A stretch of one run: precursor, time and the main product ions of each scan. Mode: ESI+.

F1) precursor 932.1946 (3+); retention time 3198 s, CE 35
(893.3205 999),(1978.4036 948),(1984.4323 691),(1282.9530 543),(1994.9586 442),(1950.5055 434)
(1178.1160 412),(1027.2009 321),(1944.3705 286),(1996.3396 281),(1940.4539 275),(1958.0546 266)
(1889.6527 229),(1151.7610 220),(898.7156 211),(1177.5084 211),(1952.2043 172),(1966.8679 171)
(1894.3191 166),(855.7741 154),(1919.7175 146),(1994.0155 126),(851.4781 121),(822.4174 120)
(1283.8481 112),(1938.9454 112),(1094.7412 110),(948.9800 110)

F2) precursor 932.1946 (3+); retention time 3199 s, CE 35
(1995.4510 999),(1987.6661 998),(1969.3352 595),(893.1839 522),(1964.9794 516),(1794.5995 500)
(1993.5809 425),(1952.4091 407),(1982.4412 363),(1929.0743 338),(1177.5986 334),(1979.4230 272)
(1282.6422 270),(1956.9469 260),(1967.4739 245),(1937.2506 216),(1970.9327 202),(1941.5009 201)
(1886.0551 174),(1932.0978 159),(822.3623 158),(1999.6210 153),(1927.4294 139),(1945.1559 134)
(1899.5138 123),(1989.0168 117),(1027.1548 117),(1913.0961 107)

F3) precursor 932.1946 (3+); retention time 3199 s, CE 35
(893.4888 999),(1953.4305 987),(1283.2552 795),(1177.9359 458),(1976.3236 455),(1027.7723 342)
(1944.1407 286),(851.0893 197),(822.5711 195),(855.8531 171),(898.6248 154),(1992.2550 145)
(1973.2167 145),(1178.7000 143),(1094.7864 127),(742.4890 113),(1151.7709 112),(1990.3333 102)
(1026.9927 100),(1334.6766 100),(1984.2356 95),(1978.1053 94),(949.3870 89),(1946.4348 87)
(731.3525 82),(1335.7386 77),(1979.5919 76),(1996.9186 76)

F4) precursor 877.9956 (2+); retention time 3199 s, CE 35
(820.4279 999),(1526.9122 509),(1316.7998 291),(763.7058 270),(1207.9589 190),(1525.6174 189)
(660.4705 172),(1014.5963 163),(661.2669 138),(759.2685 135),(1315.7961 98),(750.0067 90)
(1015.5272 85),(686.2616 82),(550.2700 81),(742.6186 80),(1528.0558 78),(806.5836 71)
(743.4611 69),(744.6017 68),(715.1047 67),(1315.1364 65),(804.4925 64),(821.1526 62)
(700.2017 60),(437.2043 52),(1206.8622 51),(861.3915 48)

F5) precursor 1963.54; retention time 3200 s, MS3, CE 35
(1949.4041 999),(1955.8103 854),(1954.7432 459),(1933.6638 309),(1924.1697 280),(1953.7893 184)
(1941.8943 180),(1937.7678 175),(1835.9702 173),(1918.1589 142),(1924.9395 137),(1903.1865 103)
(1926.3701 99),(1872.6592 87),(1938.9272 80),(1950.2051 63),(1959.0305 57),(1930.3835 51)
(1943.2087 46),(1895.9612 45),(1894.4363 44),(1897.6301 41),(1848.9753 41),(1946.4431 40)
(1948.6338 39),(1877.0535 36),(1919.6304 36),(1801.4949 34)

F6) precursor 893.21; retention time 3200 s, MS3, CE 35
(855.5136 999),(447.5500 991),(822.5716 924),(801.0772 842),(737.1414 742),(781.6382 679)
(849.3000 615),(766.0627 608),(512.4863 481),(367.2509 401),(859.9765 313),(302.2659 291)
(851.4312 278),(452.4711 275),(654.4774 222),(717.0017 222),(625.3639 203),(702.3734 197)
(455.1830 169),(850.4106 125),(751.5393 112)

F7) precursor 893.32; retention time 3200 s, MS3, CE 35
(855.5724 999),(817.8746 340),(822.5123 324),(796.0627 286),(851.1978 282),(849.5681 211)
(766.0672 184),(846.1518 184),(667.7952 138),(781.6057 113),(615.9661 104),(517.8961 95)
(509.0899 94),(806.6474 92),(865.0638 86),(839.0850 84),(801.1428 82),(736.9235 78)
(730.6362 64),(484.1964 63),(744.7514 62),(836.4185 60),(625.3307 56),(649.4744 55)
(864.3945 52),(787.6337 50),(541.4178 44),(461.9426 39)

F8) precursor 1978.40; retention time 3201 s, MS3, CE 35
(1929.5571 999),(1971.5813 830),(1955.0032 615),(1914.9543 528),(1970.2668 522),(1894.8677 455)
(1939.8960 430),(1876.1384 381),(1907.5825 342),(1903.9722 266),(1857.4126 260),(1975.6350 246)
(1826.9207 235),(1957.5142 203),(1960.4421 182),(1887.7295 176),(1968.2859 148),(1899.4509 138)
(1917.3054 135),(1959.4167 122),(1973.1140 113),(1897.8503 112),(1867.2998 112),(1945.1023 107)
(1967.1094 95),(1943.2124 92),(1931.4863 91),(1961.4954 89)

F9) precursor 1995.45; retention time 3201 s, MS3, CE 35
(1975.2964 999),(1990.9734 778),(1989.5642 360),(1871.7756 267),(1958.8025 239),(1968.8054 226)
(1957.9514 173),(1950.6306 172),(1978.2512 154),(1955.0125 124),(1919.6536 117),(1985.4800 112)
(1978.9685 105),(1938.4194 66),(1976.4631 58),(1774.6924 52),(1932.9177 49),(1902.0427 47)
(1974.2488 44),(1859.6873 39),(1908.0559 38),(1955.9053 35),(1992.0496 33),(1940.2766 31)
(1935.6956 28),(1909.3933 27),(1977.3875 27),(1946.5271 26)

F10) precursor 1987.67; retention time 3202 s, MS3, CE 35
(1985.6414 999),(1902.4250 706),(1960.9485 542),(1934.2351 510),(1963.7292 371),(1938.5088 342)
(1975.6646 333),(1925.9485 316),(1956.8875 311),(1872.0857 300),(1977.9585 242),(1959.3750 211)
(1983.9490 208),(1979.3652 197),(1914.7429 186),(1932.7380 182),(1933.5178 181),(1961.6799 174)
(1982.4502 130),(1967.1838 125),(1968.6023 115),(1981.6262 113),(1977.0278 107),(1876.9543 102)
(1970.8286 96),(1924.5730 96),(1950.5588 84),(1879.9912 71)

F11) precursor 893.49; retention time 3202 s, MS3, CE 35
(822.7192 999),(855.5729 878),(850.7604 650),(625.4448 408),(817.9764 385),(765.9122 314)
(846.3605 306),(517.8449 265),(688.5252 261),(864.6368 241),(794.5009 222),(668.2171 213)
(824.3934 208),(672.7171 205),(654.2606 200),(802.3622 188),(801.4428 185),(860.8230 169)
(787.6926 152),(851.5174 146),(432.4538 134),(635.4113 129),(534.3316 108),(846.9843 103)
(733.7218 102),(667.0754 99),(626.4081 98),(716.1424 88)

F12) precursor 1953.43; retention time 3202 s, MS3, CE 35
(1951.4636 999),(1928.7573 879),(1943.4597 782),(1890.2649 586),(1945.4048 378),(1909.9143 345)
(1942.0569 268),(1862.9546 224),(1913.0310 220),(1929.4287 169),(1938.0081 124),(1950.2720 109)
(1924.6353 102),(1941.2410 102),(1921.3806 97),(1849.7607 92),(1878.5688 91),(1946.7869 90)
(1887.2942 89),(1866.4792 82),(1885.2251 78),(1907.1111 72),(1896.1968 68),(1843.8987 65)
(1824.1255 64),(1881.9419 63),(1933.1294 62),(1873.5371 61)

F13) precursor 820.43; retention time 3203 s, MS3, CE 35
(763.9586 999),(804.7141 559),(749.8401 424),(806.3930 337),(478.3834 304),(551.3926 254)
(784.1469 174),(763.2508 147),(807.6514 135),(324.3395 130),(609.5954 92),(700.1678 92)
(409.1153 77),(695.8080 74),(437.1609 74),(549.8468 71),(530.9499 69),(438.2469 66)
(764.8703 55),(625.5110 55),(608.2040 54),(568.8932 50),(512.3712 50),(706.4366 47)
(722.6354 47),(626.6227 43),(673.4483 43),(504.5328 34)

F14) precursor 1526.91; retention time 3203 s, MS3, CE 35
(1498.9534 999),(1480.5127 179),(1498.0868 159),(1413.7480 126),(1482.8007 123),(1063.0219 122)
(1034.3370 71),(975.5229 59),(773.6678 52),(1088.4271 52),(1072.8219 47),(1497.0948 40)
(774.3502 37),(1077.0068 16),(1376.3207 14)

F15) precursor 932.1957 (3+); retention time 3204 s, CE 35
(893.1717 999),(1282.8085 718),(1177.7136 551),(1027.0775 426),(1151.7786 213),(822.3305 205)
(1941.0042 194),(850.9729 190),(898.6360 178),(1979.7343 175),(1994.3058 168),(1968.6290 138)
(1334.6490 136),(1094.8372 130),(855.3668 128),(742.4372 117),(547.9232 99),(1882.2942 85)
(914.5229 83),(731.2287 77),(1643.8507 76),(765.9128 75),(948.9883 75),(1986.8829 73)
(576.4975 57),(1700.9047 56),(1960.4323 53),(1530.5804 52)

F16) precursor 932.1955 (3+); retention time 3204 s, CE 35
(893.2525 999),(1282.9873 910),(1177.8569 689),(1027.2332 637),(822.4660 261),(1984.2092 241)
(1986.2753 233),(851.0579 194),(766.0408 160),(1151.7842 158),(1094.7537 151),(898.5731 147)
(1899.4694 146),(855.7012 132),(742.4377 121),(730.9490 87),(1334.6111 86),(1957.5876 86)
(1981.2458 76),(441.3172 75),(1941.1581 69),(894.0722 69),(914.4164 68),(1979.5485 68)
(1879.9020 67),(1055.8395 61),(1077.5110 57),(1643.8386 56)

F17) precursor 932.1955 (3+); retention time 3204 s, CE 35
(893.1360 999),(1991.9550 763),(1979.4850 686),(1177.6399 598),(1988.1769 457),(1282.7604 445)
(1972.9836 413),(1985.1593 361),(1027.1799 343),(1949.7487 320),(822.3569 304),(1863.1975 301)
(1958.5551 241),(1957.7267 197),(1880.3427 186),(850.9831 185),(1996.4596 183),(742.4257 172)
(1948.1960 163),(898.6514 158),(1973.6261 156),(1971.1874 148),(1151.7472 146),(731.0024 141)
(1987.1256 136),(1998.6078 132),(1094.7708 108),(855.5217 104)

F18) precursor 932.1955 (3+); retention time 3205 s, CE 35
(893.4704 999),(1283.3895 614),(1177.9668 482),(1282.7013 312),(822.6124 250),(1027.0754 239)
(1027.8210 223),(851.2814 196),(855.7346 170),(1151.7991 136),(731.1813 125),(898.6649 117)
(1334.6544 102),(1094.7756 100),(742.4073 96),(1178.7703 93),(766.0680 88),(949.2734 87)
(1152.8909 56),(1949.6794 54),(441.3079 53),(914.5936 52),(1700.6989 49),(1948.6814 47)
(576.5508 47),(547.8996 46),(1335.6866 45),(1972.8268 43)

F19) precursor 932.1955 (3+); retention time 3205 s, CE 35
(893.7227 999),(1283.7764 502),(1178.7454 322),(1178.0436 290),(1027.4277 290),(1283.1340 235)
(823.0723 216),(851.3254 199),(1028.1904 169),(855.9037 161),(898.6203 98),(1151.8069 93)
(742.4937 89),(1152.7222 83),(766.1400 81),(548.0602 74),(1993.1912 72),(1094.8003 69)
(1095.7112 63),(949.2973 60),(1335.6544 57),(899.6768 55),(1969.9231 54),(822.4551 53)
(633.2543 50),(1920.8707 50),(1934.2996 50),(1334.5497 48)

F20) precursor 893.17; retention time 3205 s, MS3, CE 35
(822.5000 999),(851.0118 956),(855.7584 879),(765.8705 874),(625.6213 697),(801.2272 603)
(574.4069 566),(836.8725 495),(794.1802 406),(701.6870 396),(355.2505 373),(680.6503 373)
(739.2287 327),(874.2367 301),(864.2003 236),(768.2394 232),(668.7045 228),(880.6082 214)
(410.3596 204),(756.9731 189),(843.2024 178),(711.4548 178),(787.8623 178),(719.9185 175)
(667.8572 171),(677.4892 145),(846.0934 132),(310.1367 117)

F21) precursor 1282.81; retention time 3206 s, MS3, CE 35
(1225.3324 999),(1217.6726 922),(869.2072 899),(1099.4834 897),(1177.7332 824),(977.8754 823)
(1154.1306 781),(1209.2996 779),(670.3612 772),(1260.6152 598),(1162.0166 554),(1183.6987 545)
(942.7222 532),(946.6007 524),(700.3561 497),(1263.2869 478),(1244.9315 446),(783.7782 417)
(788.2050 370),(1058.5922 359),(907.4507 357),(1132.2673 356),(992.4391 350),(1196.4514 342)
(1219.6926 327),(1184.8035 321),(459.4484 320),(1140.2896 320)

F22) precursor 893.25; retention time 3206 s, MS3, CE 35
(822.3953 999),(855.3817 620),(667.9518 602),(616.3480 454),(489.3544 444),(817.7778 361)
(864.4030 332),(568.6122 262),(850.9360 258),(668.7320 250),(787.5797 232),(719.5932 215)
(781.5822 192),(765.7668 192),(783.4225 170),(856.2254 168),(324.3241 129),(567.6206 126)
(751.7186 123),(293.9254 118),(580.9142 118),(625.5832 106),(688.6650 104),(768.6556 100)
(635.5914 99),(672.7125 94),(785.5598 91),(802.6215 86)

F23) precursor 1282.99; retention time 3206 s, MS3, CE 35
(1218.5237 999),(1052.8380 692),(1166.0389 642),(1259.9495 622),(1011.5837 616),(1230.7959 602)
(1269.1012 548),(1184.8607 521),(1035.6432 385),(512.5027 360),(1177.7333 352),(1217.3140 341)
(1133.0525 328),(946.4171 307),(836.5184 306),(953.7334 306),(537.0331 296),(719.2660 282)
(1180.8126 277),(1064.5800 268),(1183.7085 263),(1195.6461 261),(869.3597 255),(730.2563 245)
(631.1511 231),(942.1475 217),(1149.2982 214),(751.4336 213)

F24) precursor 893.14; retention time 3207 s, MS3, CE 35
(625.3453 999),(366.9161 883),(882.5457 812),(864.7172 698),(539.2230 499),(785.4443 294)
(794.7520 227),(292.0711 202),(824.4288 180)

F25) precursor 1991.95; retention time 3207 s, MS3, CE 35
(1949.2961 999),(1956.3047 730),(1966.7375 728),(1988.7590 421),(1918.3315 330),(1987.7957 308)
(1965.9854 291),(1952.1985 274),(1963.9714 250),(1974.9700 218),(1968.3843 205),(1743.1333 195)
(1915.9758 189),(1980.0803 163),(1954.9607 159),(1982.3918 156),(1960.3972 154),(1970.8967 140)
(1819.0820 139),(1879.2544 123),(1957.0488 122),(1951.1760 99),(1957.8499 96),(1986.4028 94)
(1849.0527 88),(1977.4460 81),(1786.1670 73),(1924.9548 69)

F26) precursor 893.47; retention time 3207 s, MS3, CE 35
(855.6476 999),(851.1344 239),(765.9216 189),(817.9304 187),(822.4130 157),(794.5698 120)
(625.4503 101),(489.5297 99),(736.5436 86),(615.9969 81),(865.6158 69),(864.4951 67)
(781.4046 66),(752.4077 60),(624.6882 55),(866.5440 49),(513.2601 48),(518.1584 47)
(846.2794 45),(849.1414 38),(766.6141 37),(668.6518 36),(672.6149 28),(716.9891 27)
(484.6590 27),(843.2393 25),(812.1253 25),(858.9378 23)

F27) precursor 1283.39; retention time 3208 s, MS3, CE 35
(1226.3844 999),(1219.1160 961),(1120.4160 798),(1184.8662 628),(921.7339 515),(1136.0225 479)
(1020.6266 456),(992.6367 401),(1203.3152 383),(914.5659 369),(1205.5876 362),(853.4763 359)
(1200.9124 354),(1109.8215 345),(1137.5596 328),(1056.7365 326),(1034.5052 317),(1113.6086 313)
(1132.0120 300),(500.1623 300),(1230.9312 289),(824.7239 281),(1048.2419 279),(1175.3247 277)
(1176.5513 277),(1112.0358 267),(1035.1582 263),(1268.8427 262)

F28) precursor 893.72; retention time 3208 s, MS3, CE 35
(855.8072 999),(766.7134 897),(785.7788 567),(823.1694 518),(851.7374 509),(851.1052 464)
(672.8374 418),(574.4768 399),(856.4744 363),(757.5576 358),(840.3998 292),(849.5125 276)
(517.7581 217),(826.6802 212),(777.4439 187),(850.2245 179),(781.6214 172),(313.9602 168)
(512.3028 168),(822.2725 165),(844.5175 144),(660.4257 143),(783.1784 137),(458.9186 128)
(857.3522 126),(865.9521 124),(718.0291 120),(846.6701 118)

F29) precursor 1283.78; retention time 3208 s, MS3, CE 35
(1218.1294 999),(1128.5406 616),(1226.7323 499),(1162.8849 433),(1219.1101 418),(1053.8250 403)
(922.6682 356),(639.6652 347),(1104.2388 337),(1201.6531 313),(1137.6304 313),(1052.7583 304)
(1133.3164 294),(840.2852 293),(1002.1510 265),(1094.4661 244),(830.5400 243),(1064.8396 233)
(1113.1602 230),(1209.5444 226),(1174.9368 225),(1248.2551 223),(1266.5596 221),(1251.0515 194)
(1269.7101 186),(1027.5350 183),(1260.7002 182),(1170.1309 182)

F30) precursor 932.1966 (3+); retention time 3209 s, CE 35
(893.1439 999),(1282.6808 786),(1177.6774 563),(1027.0874 436),(1979.5748 347),(822.3658 288)
(1151.7488 275),(1977.9376 239),(1993.2963 228),(1094.7506 175),(1334.5372 169),(898.6644 169)
(1939.3346 166),(850.8320 162),(855.4948 143),(1921.2350 143),(765.8547 136),(742.4780 134)
(1283.3896 107),(948.8973 104),(1983.5066 87),(1953.8253 83),(1643.7103 81),(1931.3582 79)
(1055.7588 73),(1700.8093 73),(1943.6422 71),(548.0619 70)

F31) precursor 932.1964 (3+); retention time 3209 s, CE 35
(893.2750 999),(1282.9415 813),(1177.9154 621),(1027.2448 477),(822.5374 259),(898.6545 199)
(1967.2986 188),(1151.7734 188),(851.1298 185),(855.6375 140),(1094.7646 131),(949.0738 107)
(1334.6505 103),(742.5308 91),(766.0776 88),(1942.5276 82),(894.2300 77),(914.5081 75)
(1959.6505 71),(730.9103 70),(1901.9572 61),(1896.6438 60),(441.2974 58),(1643.6078 55)
(547.8621 55),(1993.5135 50),(1991.4352 50),(1700.7621 48)

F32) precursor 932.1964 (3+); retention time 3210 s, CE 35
(1984.0266 999),(1900.3273 622),(1987.0311 577),(893.2080 485),(1995.5243 465),(1948.0891 442)
(1282.6044 431),(1977.8035 397),(1997.9719 392),(1177.7281 374),(1981.7052 341),(1027.2902 320)
(1946.6327 301),(1928.8885 268),(1895.4755 247),(822.5421 193),(855.5014 190),(898.4918 183)
(1903.0875 164),(1994.4840 149),(1942.9330 137),(1970.0255 136),(1989.6747 120),(1968.2791 120)
(1849.6534 117),(1978.8629 115),(1151.7041 113),(1999.5159 111)

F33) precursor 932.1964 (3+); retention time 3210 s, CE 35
(893.4797 999),(1283.2301 809),(1178.1902 489),(1027.3129 448),(822.6463 259),(851.1381 211)
(1177.5747 169),(1151.7944 151),(855.6230 138),(898.6413 126),(1094.7539 120),(742.4217 118)
(949.2169 117),(1999.2570 101),(1334.6688 100),(1282.4993 86),(765.8117 71),(1028.1980 61)
(1960.0182 61),(1055.7537 59),(1700.7848 58),(1936.5790 56),(1152.8801 54),(1095.7434 54)
(1923.6251 54),(766.4236 53),(1077.5002 45),(1997.0692 43)

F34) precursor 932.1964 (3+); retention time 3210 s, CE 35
(893.6684 999),(1178.3916 669),(1283.8236 525),(1999.3820 402),(1283.1456 376),(1028.1688 341)
(1027.4668 246),(822.6349 238),(855.8640 186),(851.2719 165),(1987.9456 145),(1948.9719 140)
(1152.7493 112),(766.2833 104),(898.6876 103),(1095.6938 90),(1151.7766 90),(742.3356 86)
(1094.7648 82),(894.4025 81),(1822.0741 74),(548.1462 70),(1990.9739 68),(1975.9596 67)
(1981.2303 67),(743.5234 61),(1179.2419 54),(823.4350 51)

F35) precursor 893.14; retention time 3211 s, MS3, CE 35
(855.4313 999),(822.4503 497),(811.7029 394),(850.8935 290),(849.5289 227),(518.2467 226)
(489.2057 150),(765.9234 143),(817.9437 141),(781.6783 120),(824.8710 104),(794.6121 90)
(512.3524 87),(836.9826 78),(625.6061 76),(757.7984 72),(856.5383 68),(292.0412 65)
(251.1787 64),(688.6656 61),(711.8517 57),(484.2008 57),(624.0338 57),(668.4716 47)
(468.0430 42),(416.1917 40),(756.8016 36),(275.0280 35)

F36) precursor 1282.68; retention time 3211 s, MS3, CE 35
(1169.3364 999),(1072.7183 881),(668.4479 761),(1186.7770 756),(736.5509 679),(1071.6968 635)
(778.2158 556),(1177.9578 541),(1009.6155 536),(1217.1880 519),(1061.7434 510),(1185.2998 505)
(1136.2620 502),(1149.9064 494),(893.5905 493),(1265.2480 484),(1205.5040 470),(903.9108 459)
(981.7269 458),(756.1150 458),(1260.8171 457),(805.3359 415),(950.8879 407),(1218.3108 397)
(967.7527 383),(1227.2334 377),(946.4518 340),(921.6110 334)

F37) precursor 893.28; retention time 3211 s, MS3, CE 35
(855.5038 999),(822.4750 531),(851.0947 358),(807.6599 201),(765.9334 171),(846.1442 150)
(794.2471 134),(730.7171 122),(874.5085 120),(771.3254 116),(625.4610 107),(324.1464 104)
(574.6491 93),(844.1903 91),(716.7010 87),(734.3394 82),(711.7894 82),(801.6572 71)
(680.7488 60),(512.3311 54),(672.6625 46),(483.9747 45),(736.4763 44),(829.6840 42)
(864.4921 40),(563.4323 40),(367.3127 38),(831.3846 35)

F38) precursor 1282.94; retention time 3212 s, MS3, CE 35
(1177.8300 999),(1268.9119 914),(1208.4091 899),(1230.8862 847),(1128.1920 818),(783.3915 730)
(1226.3643 730),(1074.7570 718),(1218.3833 678),(999.3624 506),(1203.7937 488),(1217.3779 477)
(1020.5183 455),(944.4520 395),(1261.2168 391),(1245.2285 387),(988.1969 382),(799.6913 353)
(1145.7993 321),(1103.1357 297),(1233.4028 293),(1016.8489 293),(1201.3052 283),(1259.9757 283)
(1174.5647 282),(654.8395 281),(1165.7687 270),(421.1998 260)

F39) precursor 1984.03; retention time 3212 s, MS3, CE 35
(1870.8208 999),(1951.3259 619),(1965.9856 291),(1876.1843 182),(1910.9436 152),(1952.2068 150)
(1917.7529 142),(1980.0759 133),(1939.9021 126),(1891.0886 124),(1958.2668 120),(1974.8103 113)
(1860.8247 96),(1979.2190 88),(1943.8533 86),(1976.8215 78),(1907.4099 74),(1925.4509 73)
(1972.5718 69),(1886.3916 54),(1893.5967 53),(1959.2080 51),(1932.1233 50),(1946.6404 49)
(1929.3330 48),(1902.0530 41),(1888.2908 33),(1919.0745 33)

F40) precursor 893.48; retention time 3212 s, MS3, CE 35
(822.3397 999),(855.6068 748),(850.8530 738),(765.8965 689),(864.6341 638),(817.6205 619)
(668.1423 455),(818.4225 390),(781.4528 346),(512.3898 312),(836.8843 294),(672.4798 293)
(819.4749 283),(624.1737 282),(849.7181 270),(489.3152 199),(856.4078 199),(419.0311 182)
(846.3951 181),(757.1656 180),(342.9245 177),(432.9166 172),(844.8757 156),(473.6679 148)
(812.1435 144),(440.2958 144),(560.5145 134),(517.8604 124)

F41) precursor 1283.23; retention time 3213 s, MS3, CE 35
(1184.6227 999),(1203.7334 569),(914.6401 494),(977.9744 378),(853.4056 367),(653.4895 363)
(1217.6735 362),(1260.0408 339),(1128.3865 322),(1260.7545 321),(1205.3168 315),(1231.6692 303)
(1206.0504 272),(1261.5178 270),(1112.2927 266),(974.6133 250),(1226.5328 237),(1132.8481 233)
(1249.8042 217),(1150.0449 207),(918.2134 200),(749.2618 197),(1218.6379 188),(1053.8225 188)
(671.5784 186),(1058.4683 177),(1124.6863 176),(922.4473 174)

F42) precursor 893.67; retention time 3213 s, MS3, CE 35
(822.3425 999),(517.7318 830),(818.1451 693),(851.0834 522),(433.3934 356),(510.8859 324)
(822.9971 289),(668.0285 271),(856.2418 270),(757.2401 249),(583.5109 246),(559.6081 231)
(769.3796 217),(758.6168 192),(868.9385 184),(776.8549 171),(785.4760 159),(864.7780 143)
(689.1830 141),(625.2852 136),(436.0844 134),(876.7700 128),(820.5775 125),(851.6989 122)
(484.0158 121),(568.7462 110),(748.6488 106),(520.5306 102)

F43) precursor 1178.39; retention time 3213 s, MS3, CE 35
(895.7887 999),(1121.9937 844),(1072.7985 819),(911.7363 754),(855.0201 724),(714.4052 708)
(1112.3940 690),(1080.3699 651),(1163.9644 623),(933.6562 599),(1113.6615 554),(1156.6670 512)
(1139.9764 490),(1015.8994 480),(1155.9258 462),(946.2742 440),(351.7689 431),(1000.6965 420)
(953.5627 379),(1023.6497 338),(1071.2236 317),(990.9338 310),(905.8156 300),(683.2876 299)
(443.4925 295),(912.8817 294),(766.5831 293),(968.1099 293)

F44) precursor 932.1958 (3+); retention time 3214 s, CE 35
(893.7065 999),(1283.5486 654),(1178.5809 572),(1027.5176 373),(851.2737 197),(855.8837 182)
(1028.3947 179),(823.0480 169),(1985.2528 138),(1977.5593 124),(1940.1077 120),(898.7870 108)
(1094.8514 96),(822.4456 90),(766.0459 88),(1151.8112 74),(1983.5282 73),(1933.5924 72)
(1152.8726 71),(949.3078 68),(1984.5461 65),(852.0630 63),(742.3929 62),(1896.7758 61)
(731.6347 59),(1903.5443 56),(899.7112 55),(1335.6361 51)

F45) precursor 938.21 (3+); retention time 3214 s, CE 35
(1927.7443 999),(1952.8068 940),(1989.2371 748),(1985.1598 237),(1933.5671 235),(1975.4919 224)
(1756.6659 167),(1926.3127 153),(1910.9729 140),(1973.3385 134),(1885.3409 131),(1938.3326 124)
(1899.1813 105),(1971.9257 104),(1953.7047 78),(1995.3966 78),(1947.2191 72),(1966.3694 67)
(1890.0686 67),(1914.5383 65),(1129.7646 56),(1980.7322 55),(1941.3414 50),(1947.9078 49)
(1993.5461 49),(1991.9257 47),(1879.0751 44),(1997.1057 44)

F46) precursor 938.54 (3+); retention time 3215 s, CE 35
(1995.2043 999),(1977.7585 404),(1999.8461 315),(1986.6173 257),(1942.6085 211),(1928.3029 177)
(1920.1752 131),(1945.3575 123),(1917.1100 115),(1901.8406 98),(1983.3699 96),(1968.4193 80)
(1939.0365 65),(1871.9852 60),(1963.7882 60),(1944.1205 59),(1960.2059 59),(1988.8455 55)
(989.5224 52),(1980.6682 48),(1893.0065 45),(1991.0314 44),(1967.7445 38),(1984.4742 35)
(1965.9806 34),(1923.4232 31),(1806.3385 31),(1952.5403 30)

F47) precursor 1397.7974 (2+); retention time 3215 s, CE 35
(1992.8634 999),(1978.3046 948),(1954.3732 912),(1460.9160 855),(1995.5402 722),(1151.7495 570)
(1956.7582 457),(1334.5088 456),(1339.4316 419),(1282.8447 398),(1973.5114 397),(1881.2849 366)
(1997.6501 339),(1991.5750 329),(1643.7352 327),(1999.1571 300),(1976.3031 297),(1941.6385 262)
(1988.2545 240),(1960.3971 213),(1917.5535 210),(1927.3890 199),(898.7126 193),(1077.4496 190)
(1966.5817 189),(1989.2180 164),(1896.9901 164),(1700.9867 163)

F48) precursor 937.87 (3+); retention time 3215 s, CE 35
(1990.7203 999),(1979.6019 648),(1968.4686 231),(1996.7606 230),(1932.7086 227),(1957.9813 225)
(1966.3561 144),(1952.0175 136),(1993.1066 99),(1927.9973 94),(1942.3451 83),(1983.7208 82)
(1998.5699 79),(1921.8339 74),(1881.2050 72),(1877.1818 69),(1995.2853 68),(1999.6394 57)
(1917.9415 57),(1993.8236 54),(1935.9818 52),(1948.5930 47),(1917.2610 44),(1892.2015 42)
(1955.5653 41),(1967.4108 39),(1874.5027 38),(1934.7657 38)

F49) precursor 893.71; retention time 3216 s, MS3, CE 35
(856.0671 999),(766.1221 323),(851.3258 228),(806.9417 215),(822.9139 180),(484.5405 165)
(625.4349 140),(795.9072 125),(865.5587 123),(850.6543 98),(864.7254 90),(794.9335 84)
(849.9122 84),(757.3679 84),(842.2582 75),(771.7350 72),(626.9155 71),(512.3816 65)
(833.3669 60),(786.8892 60),(618.2151 59),(534.3325 57),(818.7385 56),(378.6733 53)
(302.3020 53),(658.5640 50),(843.3969 45),(787.6962 40)

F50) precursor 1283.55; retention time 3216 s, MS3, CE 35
(1269.5042 999),(1261.0758 903),(1034.9563 806),(1104.1584 550),(1203.7727 536),(1112.4915 504)
(1185.0276 480),(1139.3778 480),(1128.6980 451),(958.0892 448),(1083.0927 443),(1185.9690 430)
(715.7653 410),(1132.8224 405),(847.3446 401),(1024.7631 397),(1231.7932 385),(1201.5394 355)
(1052.7126 334),(815.1836 325),(1008.0997 321),(1198.2355 312),(946.4752 311),(1239.7017 305)
(1228.0090 276),(864.6708 269),(1063.5631 269),(1164.9424 269)

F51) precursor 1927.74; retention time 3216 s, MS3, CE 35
(1823.1902 999),(1910.4817 970),(1900.7786 654),(1907.0857 582),(1923.4043 512),(1879.5505 357)
(1918.7678 351),(1902.5776 308),(1878.9275 299),(1860.8682 195),(1908.8274 193),(1773.2395 191)
(1829.2480 186),(1838.6956 186),(1863.1604 175),(1875.3655 160),(1922.2278 153),(1834.2358 147)
(1836.5627 120),(1821.0835 116),(1891.6594 106),(1892.5386 94),(1826.7729 84),(1738.0002 84)
(1886.2363 82),(1871.6377 81),(1882.4622 80),(1787.6104 75)

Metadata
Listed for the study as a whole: food metagenome, blank sample
Mass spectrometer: LTQ-FT (Thermo Fisher Scientific)
Sample: food: Lactic acid bacteria beverages; organism: food metagenome
Data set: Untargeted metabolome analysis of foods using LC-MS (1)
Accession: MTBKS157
